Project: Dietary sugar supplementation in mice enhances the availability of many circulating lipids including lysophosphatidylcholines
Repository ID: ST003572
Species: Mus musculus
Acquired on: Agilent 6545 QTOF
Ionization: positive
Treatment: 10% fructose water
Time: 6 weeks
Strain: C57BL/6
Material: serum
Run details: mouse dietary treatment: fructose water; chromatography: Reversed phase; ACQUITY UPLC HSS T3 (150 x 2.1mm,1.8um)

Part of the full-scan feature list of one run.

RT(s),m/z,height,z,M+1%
500,733.5,6.6e2,-,-
500,270.3,1.1e3,-,-
500,748.8,8.5e2,-,-
501,408.4,3.7e2,-,-
502,1012.7,4.0e2,-,-
505,711.5,8.6e2,-,-
505,712.0,5.7e2,-,-
505,660.8,4.7e2,-,-
505,678.5,3.8e2,-,-
506,473.4,3.7e2,-,-
507,452.4,5.5e2,-,-
509,689.5,1.2e3,1,43
509,690.0,8.8e2,-,-
509,563.6,8.5e2,1,48
511,283.3,2.2e3,-,-
511,484.4,3.4e2,-,-
512,836.8,4.0e2,-,-
513,667.5,1.2e3,1,39
514,668.0,1.2e3,-,-
515,466.4,4.0e2,-,-
516,646.5,4.4e2,-,-
516,892.5,4.1e2,-,-
517,748.8,6.7e2,-,-
517,408.4,4.7e2,-,-
517,716.4,3.7e2,-,-
518,645.5,1.1e3,-,-
518,646.0,1.1e3,-,-
522,623.5,1.5e3,-,-
522,214.9,3.7e2,-,-
523,624.0,1.2e3,-,-
523,748.8,7.7e2,-,-
524,624.5,5.0e2,-,-
526,434.8,6.0e2,-,-
526,262.3,5.4e2,-,-
527,836.7,3.5e2,-,-
528,601.4,1.5e3,1,30
528,610.8,3.6e2,-,-
529,601.9,9.6e2,-,-
529,265.3,3.4e2,-,-
530,326.3,8.8e2,-,-
530,398.4,8.5e2,-,-
531,276.3,7.1e2,-,-
532,748.8,7.4e2,-,-
532,579.4,1.6e3,1,27
532,257.3,4.5e2,-,-
532,616.5,3.7e2,-,-
533,579.9,1.2e3,-,-
534,410.4,4.1e2,-,-
535,434.8,3.7e2,-,-
535,484.4,3.5e2,-,-
536,408.3,2.2e3,1,24
536,228.2,1.5e3,-,-
536,554.2,1.0e3,-,-
536,371.1,1.1e3,-,-
536,487.4,8.6e2,1,42
536,211.2,5.4e2,-,-
536,1012.7,4.4e2,-,-
536,250.2,3.8e2,-,-
537,555.2,6.7e2,-,-
537,458.4,6.0e2,-,-
537,424.3,5.8e2,-,-
537,193.2,5.7e2,-,-
537,556.2,5.2e2,-,-
537,792.8,8.0e2,-,-
537,372.1,5.0e2,-,-
538,175.1,5.0e2,-,-
538,610.8,3.6e2,-,-
538,557.9,1.1e3,-,-
538,632.8,3.6e2,-,-
539,557.4,1.4e3,1,34
539,1096.8,3.9e2,-,-
539,616.5,3.5e2,-,-
540,528.4,3.5e2,-,-
541,597.4,7.5e2,-,-
541,412.9,4.7e2,-,-
543,219.2,4.1e2,-,-
544,535.4,1.4e3,-,-
544,535.9,8.0e2,-,-
544,610.8,3.6e2,-,-
545,574.4,4.8e2,-,-
545,1052.8,4.6e2,-,-
546,529.4,4.4e2,-,-
547,632.8,3.5e2,-,-
548,792.8,7.3e2,-,-
548,748.8,6.6e2,-,-
548,362.3,8.2e2,-,-
550,283.3,1.9e3,-,-
550,257.3,3.6e2,-,-
551,513.4,1.2e3,1,28
551,434.8,3.7e2,-,-
552,513.9,7.3e2,-,-
552,1008.7,4.4e2,-,-
555,412.9,4.5e2,-,-
555,491.9,5.1e2,-,-
555,214.9,3.7e2,-,-
556,679.5,3.9e2,-,-
556,672.4,3.8e2,-,-
556,491.4,1.1e3,-,-
557,678.5,9.1e2,-,-
557,964.7,6.6e2,1,52
559,748.8,6.4e2,-,-
562,469.4,6.5e2,-,-
562,792.8,6.2e2,-,-
563,423.3,3.6e2,-,-
563,660.8,4.4e2,-,-
563,892.5,3.5e2,-,-
564,920.7,7.3e2,1,66
567,244.2,8.9e2,-,-
567,610.8,3.9e2,-,-
568,193.2,7.3e2,-,-
568,226.2,7.3e2,-,-
568,227.2,5.6e2,-,-
568,430.4,1.6e3,1,29
568,487.4,1.5e3,1,35
568,250.2,9.7e2,-,-
568,211.2,9.4e2,-,-
568,175.1,5.8e2,-,-
569,228.2,2.2e3,-,-
569,221.2,7.9e2,-,-
569,748.8,7.4e2,-,-
569,181.2,5.8e2,-,-
569,431.4,5.6e2,-,-
569,209.2,4.7e2,-,-
569,425.3,4.2e2,-,-
569,163.1,4.0e2,-,-
569,430.4,1.7e3,1,27
570,266.2,5.1e2,-,-
570,877.7,5.0e2,-,-
570,424.3,1.1e3,1,26
570,198.2,7.3e2,-,-
570,554.3,6.4e2,-,-
570,528.4,4.0e2,-,-
571,540.3,1.0e3,1,43
571,453.2,8.2e2,-,-
571,362.3,4.0e2,-,-
571,876.7,7.9e2,-,-
572,334.3,1.3e3,1,21
572,748.8,5.8e2,-,-
573,423.3,3.8e2,-,-
574,283.3,1.9e3,-,-
574,792.8,7.1e2,-,-
575,724.4,9.4e2,1,53
575,704.5,3.5e2,-,-
575,738.5,4.8e2,-,-
575,924.8,4.0e2,-,-
576,660.5,4.5e2,-,-
577,726.8,3.5e2,-,-
577,832.6,9.0e2,1,59
578,760.5,4.5e2,-,-
578,892.5,3.7e2,-,-
578,632.8,3.7e2,-,-
578,836.8,4.9e2,-,-
578,456.8,3.4e2,-,-
579,716.4,3.9e2,-,-
580,262.3,2.3e3,1,22
581,502.5,4.0e2,-,-
585,448.4,5.6e2,-,-
585,453.3,3.6e2,-,-
586,334.3,8.6e2,-,-
586,788.6,8.1e2,1,44
587,540.3,8.3e2,-,-
589,748.8,6.4e2,-,-
589,738.4,1.6e3,1,55
589,655.3,1.1e3,-,-
589,637.3,6.1e2,-,-
590,654.3,2.3e3,1,19
590,659.3,8.0e2,1,49
590,792.8,6.7e2,-,-
590,572.4,4.1e2,-,-
590,1144.7,3.6e2,-,-
593,744.6,1.1e3,1,34
593,704.5,4.2e2,-,-
593,740.4,5.4e2,-,-
594,670.3,4.0e2,-,-
595,1012.7,3.9e2,-,-
595,615.5,5.8e2,-,-
595,726.8,4.5e2,-,-
595,660.0,3.8e2,-,-
596,703.5,4.2e2,-,-
597,748.8,5.8e2,-,-
597,660.5,4.1e2,-,-
598,792.8,6.9e2,-,-
600,700.5,7.3e2,1,51
600,616.0,3.8e2,-,-
600,892.5,3.6e2,-,-
602,528.4,4.2e2,-,-
603,456.8,4.0e2,-,-
604,804.5,5.0e2,-,-
604,814.1,4.5e2,-,-
605,571.4,3.7e2,-,-
605,716.4,3.5e2,-,-
606,703.5,3.9e2,-,-
607,656.5,6.2e2,-,-
607,660.0,3.9e2,-,-
609,792.1,9.0e2,-,-
609,791.6,7.7e2,-,-
609,656.5,8.4e2,1,56
610,458.4,8.9e2,-,-
610,431.3,7.7e2,-,-
610,453.3,4.0e2,-,-
610,257.2,3.7e2,-,-
610,430.4,1.2e3,-,-
610,228.2,4.4e2,-,-
611,325.3,3.7e2,-,-
611,409.3,6.1e2,-,-
611,434.8,5.2e2,-,-
612,280.3,1.8e3,1,29
612,770.1,8.2e2,-,-
612,301.2,6.2e2,-,-
612,632.8,5.1e2,-,-
612,263.3,1.0e3,-,-
612,769.5,9.8e2,-,-
612,968.8,8.0e2,-,-
612,278.2,6.0e2,-,-
613,236.9,6.1e2,-,-
613,214.9,6.0e2,-,-
613,257.3,5.5e2,-,-
613,990.7,5.4e2,-,-
613,279.2,4.5e2,-,-
613,594.8,1.6e3,-,-
613,770.8,1.1e3,-,-
613,814.8,6.9e2,-,-
613,265.3,5.9e2,-,-
613,302.2,5.6e2,-,-
613,1144.7,4.2e2,-,-
613,326.3,3.9e2,-,-
613,1166.7,3.7e2,-,-
614,408.3,1.2e3,-,-
614,565.6,5.7e2,-,-
614,924.8,4.3e2,-,-
614,390.9,4.1e2,-,-
614,588.8,4.0e2,-,-
614,792.8,1.1e3,-,-
614,610.8,5.3e2,-,-
614,412.9,4.7e2,-,-
614,726.8,4.7e2,-,-
614,1122.7,4.0e2,-,-
614,808.8,3.9e2,-,-
614,250.2,3.9e2,-,-
614,266.2,3.5e2,-,-
615,616.8,1.3e3,-,-
615,306.3,1.8e3,1,19
615,404.4,5.2e2,-,-
615,836.8,4.2e2,-,-
616,792.8,8.2e2,-,-
616,523.3,4.0e2,-,-
617,612.5,3.9e2,-,-
617,382.4,3.6e2,-,-
617,747.5,1.5e3,1,52
617,748.0,1.4e3,-,-
617,565.6,5.4e2,-,-
619,563.6,7.1e2,-,-
620,612.5,6.3e2,1,50
621,638.0,3.9e2,-,-
622,725.5,1.9e3,-,-
622,726.0,1.5e3,-,-
622,716.4,4.0e2,-,-
623,726.5,8.0e2,-,-
623,377.3,4.3e2,-,-
625,376.3,1.5e3,-,-
625,458.4,1.1e3,-,-
626,459.4,4.1e2,-,-
627,704.5,1.3e3,-,-
628,704.0,2.1e3,1,21
628,703.5,2.4e3,-,-
629,568.5,4.9e2,-,-
629,527.4,4.0e2,-,-
629,456.8,3.7e2,-,-
630,434.8,4.5e2,-,-
632,682.0,2.1e3,1,18
632,892.5,4.3e2,-,-
632,792.8,6.7e2,-,-
634,312.3,6.8e2,-,-
634,214.9,4.3e2,-,-
634,293.3,8.0e2,-,-
635,792.8,6.4e2,-,-
635,748.8,5.0e2,-,-
636,591.6,1.3e3,1,55
636,408.3,4.5e2,-,-
636,170.2,3.6e2,-,-
637,265.3,3.5e2,-,-
638,660.0,2.3e3,-,-
638,354.3,4.4e2,-,-
638,524.5,4.4e2,-,-
638,716.4,3.6e2,-,-
639,302.2,6.0e2,-,-
640,304.3,8.8e2,-,-
640,748.7,4.5e2,-,-
640,661.0,4.3e2,-,-
640,456.8,4.0e2,-,-
641,430.4,4.4e2,-,-
641,423.3,1.7e3,1,29
642,383.4,1.6e3,-,-
642,236.9,4.3e2,-,-
643,792.8,6.2e2,-,-
643,365.3,4.7e2,-,-
643,632.8,3.9e2,-,-
644,892.5,3.5e2,-,-
645,458.4,4.8e2,-,-
646,748.8,4.2e2,-,-
646,716.4,4.1e2,-,-
647,836.8,4.2e2,-,-
648,484.4,3.6e2,-,-
648,1012.7,3.6e2,-,-
649,1212.9,4.5e2,1,65
650,616.5,1.3e3,-,-
651,748.7,5.0e2,-,-
653,505.4,4.1e2,-,-
654,1168.9,5.8e2,-,-
654,594.9,3.6e2,-,-
655,214.9,3.4e2,-,-
655,594.4,9.6e2,-,-
656,456.8,4.2e2,-,-
656,858.7,3.8e2,-,-
656,848.5,4.5e2,-,-
656,682.0,3.7e2,-,-
657,591.6,5.1e2,-,-
657,619.6,4.6e2,-,-
657,224.9,3.8e2,-,-
658,748.8,4.5e2,-,-
658,990.7,4.1e2,-,-
658,293.3,3.9e2,-,-
660,572.4,1.2e3,-,-
660,1124.8,7.6e2,1,61
660,748.7,4.9e2,-,-
661,298.3,1.7e3,-,-
662,682.8,4.0e2,-,-
663,299.3,6.1e2,-,-
663,236.9,4.0e2,-,-
665,374.3,8.4e2,-,-
665,540.9,3.8e2,-,-
665,358.3,5.7e2,-,-
666,1080.8,1.1e3,1,67
666,549.9,2.4e3,-,-
666,319.3,1.1e3,-,-
667,283.3,1.2e3,-,-
668,848.5,3.7e2,-,-
669,748.8,4.1e2,-,-
671,630.2,1.5e3,1,42
671,371.1,1.3e3,1,34
671,655.2,5.3e2,-,-
671,412.9,4.1e2,-,-
672,223.1,5.3e2,-,-
672,518.9,4.4e2,-,-
672,656.2,4.2e2,-,-
673,527.9,1.7e3,-,-
673,1036.8,1.3e3,1,53
673,582.5,3.8e2,-,-
674,723.6,6.4e2,-,-
674,362.3,4.2e2,-,-
676,724.6,4.6e2,-,-
678,368.4,4.0e2,-,-
680,992.7,1.8e3,1,57
680,505.9,1.4e3,-,-
680,440.5,4.9e2,-,-
680,496.9,3.9e2,-,-
680,505.4,2.3e3,1,26
680,401.3,5.9e2,-,-
681,440.5,5.9e2,-,-
681,748.8,4.6e2,-,-
682,681.5,4.0e2,-,-
682,816.6,3.6e2,-,-
682,904.7,3.5e2,-,-
683,340.4,4.4e2,-,-
683,616.0,4.2e2,-,-
686,483.4,1.6e3,-,-
686,336.3,1.6e3,-,-
687,483.9,1.1e3,-,-
687,638.0,4.2e2,-,-
687,948.7,1.9e3,1,61
687,440.5,6.9e2,-,-
687,593.9,4.1e2,-,-
687,990.7,4.1e2,-,-
688,337.3,5.3e2,-,-
688,892.5,4.0e2,-,-
688,224.9,3.9e2,-,-
688,484.4,6.9e2,-,-
688,616.0,3.6e2,-,-
689,549.9,5.0e2,-,-
689,748.8,3.7e2,-,-
691,760.5,4.7e2,-,-
692,461.4,5.0e2,-,-
693,526.4,9.7e2,1,49
693,456.4,4.2e2,-,-
693,540.5,4.8e2,-,-
693,593.9,3.9e2,-,-
694,461.4,9.3e2,-,-
694,792.8,6.8e2,-,-
694,616.0,3.6e2,-,-
695,461.9,5.5e2,-,-
695,458.4,2.4e3,1,28
695,748.8,3.6e2,-,-
696,412.9,4.4e2,-,-
697,391.3,2.3e3,1,24
697,638.8,9.6e2,-,-
697,492.4,8.7e2,1,40
697,429.2,6.8e2,-,-
697,836.8,4.8e2,-,-
697,748.8,3.6e2,-,-
698,279.2,3.6e2,-,-
